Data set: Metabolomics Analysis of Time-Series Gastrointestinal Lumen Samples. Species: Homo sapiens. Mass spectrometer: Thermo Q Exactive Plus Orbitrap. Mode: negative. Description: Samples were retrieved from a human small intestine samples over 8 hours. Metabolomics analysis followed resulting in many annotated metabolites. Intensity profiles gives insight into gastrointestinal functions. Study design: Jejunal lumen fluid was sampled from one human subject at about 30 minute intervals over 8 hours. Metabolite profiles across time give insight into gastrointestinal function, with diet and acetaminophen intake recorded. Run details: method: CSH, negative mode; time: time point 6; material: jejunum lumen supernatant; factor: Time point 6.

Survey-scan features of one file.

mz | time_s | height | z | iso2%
212.0413 | 264 | 9.9e4 | - | -
316.9225 | 264 | 9.7e4 | - | -
477.3571 | 265 | 3.3e5 | - | -
212.0515 | 265 | 2.3e5 | - | -
455.3094 | 265 | 1.2e5 | - | -
453.3124 | 265 | 4.1e5 | - | -
463.3420 | 265 | 3.3e5 | 1 | -
213.1323 | 266 | 1.5e5 | - | -
215.0668 | 266 | 8.3e4 | - | -
365.3410 | 266 | 1.2e5 | - | -
276.9905 | 266 | 1.2e5 | - | -
213.1347 | 266 | 1.6e5 | - | -
344.1343 | 266 | 1.0e5 | - | -
212.0958 | 267 | 2.9e5 | - | -
212.0478 | 267 | 2.1e5 | - | -
218.0052 | 267 | 1.5e5 | - | -
156.9958 | 267 | 1.1e5 | - | -
290.9036 | 268 | 6.2e4 | - | -
292.8904 | 268 | 2.5e5 | - | -
159.9740 | 268 | 1.7e5 | - | -
835.5324 | 269 | 3.0e5 | 1 | -
262.0200 | 269 | 2.2e5 | - | -
300.9109 | 269 | 1.2e5 | - | -
135.0342 | 270 | 2.5e5 | - | -
227.2005 | 270 | 1.0e5 | - | -
284.9894 | 270 | 9.4e4 | - | -
175.9516 | 270 | 8.5e4 | - | -
212.9266 | 270 | 2.9e5 | - | -
213.0148 | 270 | 7.5e4 | - | -
712.5351 | 271 | 6.4e5 | - | -
507.3729 | 271 | 1.5e5 | - | -
215.0668 | 271 | 8.8e4 | - | -
137.0258 | 271 | 1.4e5 | - | -
758.5403 | 271 | 1.4e5 | - | -
215.0810 | 272 | 7.8e4 | - | -
713.5389 | 272 | 2.7e5 | - | -
486.8985 | 272 | 1.4e5 | - | -
409.2433 | 272 | 1.1e5 | - | -
774.5636 | 272 | 9.7e4 | - | -
492.3605 | 273 | 1.9e5 | - | -
393.2831 | 273 | 1.5e5 | - | -
212.1092 | 273 | 1.2e5 | - | -
146.9644 | 273 | 1.1e5 | - | -
213.1349 | 273 | 1.6e5 | - | -
212.1014 | 273 | 1.6e5 | - | -
370.8675 | 273 | 1.3e5 | - | -
404.8957 | 273 | 1.2e5 | - | -
885.5472 | 273 | 9.7e4 | - | -
211.2253 | 274 | 2.3e5 | - | -
137.0259 | 274 | 1.4e5 | - | -
175.9516 | 274 | 1.1e5 | - | -
312.8970 | 274 | 6.3e4 | - | -
344.9293 | 275 | 1.3e5 | - | -
209.9333 | 275 | 1.0e5 | - | -
240.9444 | 275 | 9.5e4 | - | -
215.0808 | 275 | 8.4e4 | - | -
137.0258 | 276 | 1.5e5 | - | -
269.2479 | 276 | 9.8e4 | - | -
297.9964 | 277 | 1.7e5 | - | -
861.5478 | 277 | 1.0e5 | - | -
330.9988 | 277 | 6.3e4 | - | -
212.0477 | 278 | 1.6e5 | - | -
414.8858 | 278 | 1.1e5 | - | -
292.9449 | 279 | 1.4e5 | - | -
364.8878 | 279 | 9.2e4 | - | -
213.0888 | 279 | 1.8e5 | - | -
212.0989 | 279 | 1.5e5 | - | -
508.3479 | 279 | 1.4e5 | - | -
139.0054 | 279 | 4.2e5 | - | -
353.3413 | 280 | 1.7e5 | - | -
213.0188 | 280 | 1.4e5 | - | -
387.0251 | 280 | 1.0e5 | - | -
486.8988 | 280 | 8.9e4 | - | -
135.0341 | 280 | 2.4e5 | - | -
358.9938 | 280 | 1.1e5 | - | -
744.5541 | 280 | 1.0e5 | - | -
366.9923 | 280 | 6.2e4 | - | -
118.0282 | 281 | 1.7e5 | - | -
201.0241 | 281 | 9.6e4 | - | -
212.0925 | 281 | 4.1e5 | - | -
775.5947 | 281 | 1.2e5 | - | -
196.0236 | 282 | 1.1e5 | - | -
137.0256 | 282 | 1.0e5 | - | -
269.2478 | 282 | 9.8e4 | - | -
213.0167 | 283 | 7.4e4 | - | -
262.9264 | 283 | 6.2e4 | - | -
604.4701 | 284 | 1.1e5 | - | -
297.1517 | 284 | 1.0e5 | - | -
212.9263 | 284 | 3.4e5 | - | -
211.2259 | 284 | 2.9e5 | - | -
393.2938 | 284 | 1.6e5 | - | -
139.0054 | 285 | 4.3e5 | - | -
135.0340 | 285 | 2.3e5 | - | -
507.3733 | 285 | 1.3e5 | - | -
346.8775 | 285 | 1.1e5 | - | -
137.0257 | 285 | 1.0e5 | - | -
732.5172 | 285 | 1.3e5 | - | -
212.1344 | 285 | 5.0e5 | - | -
846.6319 | 285 | 1.2e5 | - | -
447.2165 | 285 | 1.1e5 | - | -
129.0905 | 285 | 1.0e5 | - | -
291.0065 | 286 | 2.0e5 | - | -
353.3413 | 286 | 5.0e5 | 1 | -
213.1337 | 286 | 1.6e5 | - | -
750.5273 | 287 | 4.0e5 | 1 | 36
774.5714 | 287 | 1.7e5 | - | -
508.3477 | 287 | 1.2e5 | - | -
761.5799 | 287 | 2.7e5 | - | -
714.5512 | 287 | 1.9e5 | 1 | -
212.0993 | 288 | 1.7e5 | - | -
218.9625 | 288 | 8.9e4 | - | -
336.9632 | 288 | 1.2e5 | - | -
445.2200 | 289 | 2.8e5 | 1 | -
137.0258 | 289 | 1.5e5 | - | -
373.0090 | 290 | 1.8e5 | - | -
334.1056 | 290 | 9.0e4 | - | -
310.9010 | 290 | 2.3e5 | - | -
483.3259 | 290 | 2.5e5 | - | -
212.1081 | 290 | 1.4e5 | - | -
212.0959 | 291 | 2.5e5 | - | -
213.0890 | 291 | 1.7e5 | - | -
214.1267 | 291 | 8.0e4 | - | -
482.3314 | 291 | 2.1e5 | - | -
358.9449 | 291 | 1.2e5 | - | -
240.9445 | 291 | 1.1e5 | - | -
325.1831 | 291 | 1.9e5 | - | -
212.1028 | 291 | 1.7e5 | - | -
213.0218 | 291 | 1.4e5 | - | -
138.0180 | 291 | 6.4e4 | - | -
139.0054 | 292 | 4.4e5 | - | -
344.9291 | 292 | 1.7e5 | - | -
281.2475 | 292 | 1.6e5 | - | -
446.3548 | 292 | 6.4e4 | - | -
393.2834 | 292 | 2.3e5 | 1 | -
126.0908 | 292 | 1.2e5 | - | -
419.3184 | 292 | 3.9e5 | - | -
533.4202 | 292 | 1.6e5 | - | -
287.9932 | 292 | 1.2e5 | - | -
379.2666 | 292 | 8.8e4 | - | -
344.1343 | 293 | 4.1e5 | - | -
199.1692 | 293 | 1.4e5 | - | -
227.2006 | 293 | 1.3e5 | - | -
383.1733 | 293 | 1.2e5 | - | -
298.1289 | 293 | 3.5e5 | - | -
148.1116 | 293 | 1.7e5 | - | -
236.9703 | 293 | 1.7e5 | - | -
577.4129 | 293 | 1.6e5 | 1 | -
433.3339 | 293 | 6.3e5 | - | -
316.1029 | 293 | 2.6e5 | - | -
197.0472 | 293 | 2.2e5 | - | -
672.4136 | 293 | 1.8e5 | 1 | -
471.3825 | 293 | 1.6e5 | - | -
465.3240 | 293 | 1.4e5 | - | -
619.4595 | 293 | 1.3e5 | - | -
290.1750 | 293 | 9.7e4 | - | -
126.3434 | 293 | 7.6e4 | - | -
314.9267 | 294 | 2.6e5 | - | -
396.9293 | 294 | 1.6e5 | - | -
226.0896 | 294 | 1.4e5 | - | -
382.9137 | 294 | 1.3e5 | - | -
336.9086 | 294 | 1.3e5 | - | -
299.0048 | 294 | 1.1e5 | - | -
420.3215 | 294 | 6.6e4 | - | -
230.0478 | 294 | 3.2e5 | - | -
269.0874 | 294 | 2.1e5 | - | -
256.0818 | 294 | 2.0e5 | - | -
374.8933 | 294 | 1.3e5 | - | -
274.1802 | 294 | 1.3e5 | - | -
658.3979 | 294 | 1.3e5 | - | -
143.0196 | 294 | 1.1e5 | - | -
400.8702 | 294 | 1.1e5 | - | -
286.1104 | 294 | 1.1e5 | - | -
403.3051 | 294 | 9.8e4 | - | -
322.8929 | 294 | 6.5e4 | - | -
269.2476 | 294 | 1.3e5 | - | -
302.0875 | 294 | 1.3e5 | - | -
186.1123 | 294 | 1.3e5 | - | -
166.0314 | 295 | 3.0e5 | - | -
493.3580 | 295 | 2.2e5 | - | -
284.2667 | 295 | 1.5e5 | - | -
171.1012 | 295 | 1.5e5 | - | -
137.0258 | 295 | 1.4e5 | - | -
612.3917 | 295 | 6.7e4 | - | -
464.3288 | 295 | 5.8e5 | - | -
445.3522 | 295 | 2.6e5 | - | -
434.3369 | 295 | 1.8e5 | - | -
533.4038 | 295 | 1.0e5 | - | -
276.9908 | 295 | 1.3e5 | - | -
264.0154 | 295 | 1.1e5 | - | -
440.9475 | 295 | 6.4e4 | - | -
213.0886 | 296 | 1.6e5 | - | -
156.9795 | 296 | 1.1e5 | - | -
215.0810 | 296 | 9.5e4 | - | -
116.9708 | 296 | 1.9e5 | - | -
469.2642 | 296 | 2.2e5 | - | -
418.9116 | 296 | 1.4e5 | - | -
284.9895 | 296 | 6.4e4 | - | -
121.0279 | 297 | 1.1e5 | - | -
129.0905 | 297 | 9.8e4 | - | -
209.0033 | 297 | 1.3e5 | - | -
213.0169 | 297 | 1.2e5 | - | -
135.0342 | 297 | 2.3e5 | - | -
155.9454 | 297 | 2.0e5 | - | -
213.0890 | 297 | 1.8e5 | - | -
209.9333 | 297 | 1.0e5 | - | -
141.0123 | 298 | 1.1e5 | - | -
508.3480 | 298 | 1.6e5 | - | -
426.9316 | 298 | 1.1e5 | - | -
142.0394 | 298 | 9.6e4 | - | -
286.9108 | 298 | 4.6e5 | - | -
790.5586 | 298 | 1.8e5 | - | -
639.4278 | 298 | 1.2e5 | - | -
586.4591 | 299 | 2.3e5 | 1 | -
300.9111 | 299 | 1.2e5 | - | -
310.9011 | 299 | 2.0e5 | - | -
218.0053 | 300 | 1.1e5 | - | -
484.3291 | 300 | 1.0e5 | - | -
544.4488 | 301 | 2.1e5 | 1 | 24
840.5739 | 301 | 1.6e5 | - | -
213.1353 | 301 | 1.6e5 | - | -
196.0237 | 301 | 1.0e5 | - | -
305.0220 | 301 | 2.0e5 | - | -
268.9003 | 301 | 1.2e5 | - | -
115.9191 | 301 | 1.1e5 | - | -
156.9418 | 302 | 2.0e5 | - | -
284.9893 | 302 | 1.1e5 | - | -
114.9346 | 302 | 1.1e5 | - | -
445.2200 | 302 | 2.6e5 | - | -
394.2613 | 302 | 2.1e5 | - | -
297.9965 | 302 | 2.0e5 | - | -
288.9076 | 303 | 2.9e5 | - | -
236.9703 | 303 | 1.2e5 | - | -
135.0343 | 303 | 2.5e5 | - | -
447.2170 | 303 | 1.6e5 | - | -
481.3288 | 304 | 6.5e5 | 1 | 43
508.3477 | 304 | 2.0e5 | - | -
370.2424 | 304 | 1.5e5 | - | -
172.9607 | 304 | 6.8e4 | - | -
439.2819 | 304 | 1.6e5 | - | -
334.1055 | 304 | 9.9e4 | - | -
212.9262 | 305 | 3.4e5 | - | -
211.2262 | 305 | 3.1e5 | - | -
137.0259 | 305 | 1.9e5 | - | -
281.2476 | 305 | 1.7e5 | - | -
913.5374 | 305 | 1.7e5 | - | -
403.3054 | 305 | 1.1e5 | - | -
214.0117 | 305 | 6.8e4 | - | -
419.3184 | 305 | 2.4e5 | - | -
197.0473 | 305 | 2.0e5 | - | -
157.0855 | 305 | 1.4e5 | - | -
449.3108 | 306 | 6.1e5 | 1 | -
832.5382 | 306 | 4.6e5 | - | -
378.2748 | 306 | 4.4e5 | - | -
817.5197 | 306 | 2.0e5 | - | -
215.0669 | 306 | 8.9e4 | - | -
302.0873 | 306 | 8.7e4 | - | -
383.1732 | 306 | 7.8e4 | - | -
126.0908 | 306 | 7.7e4 | - | -
433.3337 | 306 | 4.4e5 | 1 | -
316.1029 | 306 | 2.4e5 | - | -
187.6337 | 306 | 2.3e5 | - | -
256.2352 | 306 | 2.0e5 | - | -
701.5586 | 306 | 1.8e5 | - | -
749.1487 | 306 | 1.7e5 | - | -
187.6387 | 306 | 1.0e5 | - | -
143.0196 | 306 | 8.5e4 | - | -
899.5210 | 306 | 8.5e4 | - | -
129.0540 | 306 | 6.5e4 | - | -
914.5414 | 306 | 6.3e4 | - | -
187.3828 | 307 | 5.1e5 | - | -
187.3881 | 307 | 2.6e5 | - | -
269.0875 | 307 | 1.5e5 | - | -
298.1289 | 307 | 3.0e5 | - | -
1500.0691 | 307 | 2.2e5 | 1 | -
749.8977 | 307 | 1.7e5 | - | -
287.9932 | 307 | 1.5e5 | - | -
1466.1115 | 307 | 1.5e5 | 1 | -
256.0818 | 307 | 1.4e5 | - | -
344.1343 | 307 | 3.5e5 | - | -
857.5979 | 307 | 3.0e5 | 1 | -
286.1106 | 307 | 1.4e5 | - | -
159.1011 | 307 | 7.0e4 | - | -
139.0054 | 308 | 6.0e5 | - | -
423.4195 | 308 | 3.9e5 | - | -
762.5828 | 308 | 3.5e5 | - | -
166.0315 | 308 | 2.3e5 | - | -
230.0478 | 308 | 2.1e5 | - | -
213.1328 | 308 | 1.6e5 | - | -
226.0896 | 308 | 1.6e5 | - | -
186.1123 | 308 | 1.4e5 | - | -
173.1167 | 308 | 6.9e4 | - | -
272.0950 | 308 | 6.4e4 | - | -
212.0925 | 308 | 4.5e5 | - | -
843.5824 | 308 | 1.9e5 | - | -
493.3582 | 308 | 1.9e5 | - | -
833.5416 | 308 | 7.8e4 | - | -
171.1375 | 309 | 1.8e5 | - | -
145.0855 | 309 | 6.6e4 | - | -
215.0032 | 309 | 3.3e5 | - | -
439.2819 | 309 | 1.4e5 | - | -
116.9269 | 309 | 1.4e5 | - | -
332.2695 | 309 | 7.3e4 | - | -
173.9560 | 310 | 3.0e5 | - | -
135.0342 | 310 | 2.6e5 | - | -
469.2640 | 310 | 2.3e5 | - | -
445.3524 | 310 | 2.3e5 | - | -
232.9780 | 310 | 2.2e5 | - | -
220.0189 | 310 | 1.9e5 | - | -
210.9302 | 310 | 4.7e5 | - | -
445.2199 | 310 | 3.1e5 | - | -
262.0200 | 310 | 2.4e5 | - | -
212.0482 | 310 | 2.1e5 | - | -
213.0883 | 310 | 1.9e5 | - | -
156.9419 | 310 | 1.8e5 | - | -
370.2425 | 310 | 1.7e5 | - | -
211.0661 | 310 | 6.8e4 | - | -
265.1468 | 310 | 6.4e4 | - | -
269.2477 | 310 | 6.8e4 | - | -
508.3476 | 311 | 2.1e5 | - | -
234.9196 | 311 | 2.9e5 | - | -
215.0810 | 311 | 1.1e5 | - | -
409.2435 | 311 | 1.0e5 | - | -
212.1026 | 312 | 1.4e5 | - | -
212.1057 | 312 | 7.4e4 | - | -
447.2163 | 312 | 1.4e5 | - | -
213.1360 | 312 | 1.4e5 | - | -
364.8880 | 313 | 1.0e5 | - | -
156.9959 | 313 | 6.3e4 | - | -
139.0054 | 313 | 3.7e5 | - | -
118.9679 | 313 | 1.1e5 | - | -
116.0238 | 313 | 9.8e4 | - | -
387.0248 | 313 | 9.4e4 | - | -
486.8986 | 313 | 9.0e4 | - | -
310.9010 | 313 | 1.8e5 | - | -
284.9895 | 314 | 1.2e5 | - | -
240.9445 | 314 | 1.1e5 | - | -
287.9103 | 314 | 6.4e4 | - | -
233.9229 | 314 | 1.5e5 | - | -
213.0212 | 314 | 1.5e5 | - | -
404.8958 | 315 | 1.5e5 | - | -
370.8674 | 315 | 1.3e5 | - | -
196.0237 | 315 | 6.4e4 | - | -
394.2614 | 315 | 1.9e5 | - | -
382.9141 | 315 | 1.1e5 | - | -
286.9108 | 316 | 5.9e5 | - | -
842.5892 | 316 | 2.2e5 | 1 | -
292.8903 | 316 | 2.2e5 | - | -
146.9643 | 316 | 1.1e5 | - | -
588.4752 | 316 | 1.1e5 | - | -
137.0256 | 317 | 1.3e5 | - | -
150.0545 | 317 | 9.8e4 | - | -
212.0993 | 317 | 2.3e5 | - | -
215.0810 | 317 | 9.7e4 | - | -
288.9077 | 318 | 2.6e5 | - | -
314.9267 | 318 | 2.2e5 | - | -
212.0448 | 318 | 1.3e5 | - | -
215.0669 | 319 | 8.7e4 | - | -
215.0801 | 319 | 8.1e4 | - | -
878.6011 | 319 | 1.6e5 | 1 | -
268.9002 | 319 | 1.1e5 | - | -
176.9478 | 320 | 3.1e5 | - | -
358.9448 | 320 | 1.3e5 | - | -
426.9322 | 320 | 1.3e5 | - | -
558.4640 | 320 | 1.4e5 | - | -
137.0259 | 320 | 1.1e5 | - | -
212.0471 | 320 | 1.7e5 | - | -
297.9964 | 321 | 1.7e5 | - | -
146.0232 | 321 | 1.1e5 | - | -
215.0806 | 321 | 9.0e4 | - | -
242.9844 | 323 | 9.8e4 | - | -
143.0196 | 323 | 6.2e4 | - | -
482.3314 | 323 | 2.7e5 | - | -
334.1054 | 323 | 1.1e5 | - | -
139.0054 | 323 | 5.3e5 | - | -
508.3476 | 323 | 2.0e5 | - | -
396.9293 | 323 | 1.7e5 | - | -
394.2614 | 323 | 1.4e5 | - | -
493.3556 | 323 | 1.4e5 | - | -
464.9163 | 323 | 1.2e5 | - | -
236.9703 | 323 | 1.1e5 | - | -
297.1519 | 323 | 1.1e5 | - | -
211.0659 | 323 | 8.3e4 | - | -
483.3256 | 324 | 3.5e5 | 1 | -
393.2832 | 324 | 2.1e5 | - | -
292.9449 | 324 | 1.2e5 | - | -
436.3780 | 324 | 1.1e5 | - | -
419.3183 | 324 | 2.8e5 | - | -
311.1676 | 324 | 2.4e5 | - | -
344.1343 | 324 | 2.0e5 | - | -
445.3523 | 324 | 1.9e5 | 1 | -
298.1289 | 324 | 1.8e5 | - | -
116.9269 | 324 | 1.4e5 | - | -
533.4047 | 324 | 1.1e5 | - | -
464.3288 | 324 | 3.4e5 | - | -
449.3110 | 324 | 3.3e5 | 1 | -
381.3724 | 324 | 2.4e5 | - | -
325.1831 | 324 | 2.0e5 | - | -
116.9708 | 324 | 1.9e5 | - | -
508.3732 | 324 | 1.8e5 | - | -
316.1029 | 324 | 1.7e5 | - | -
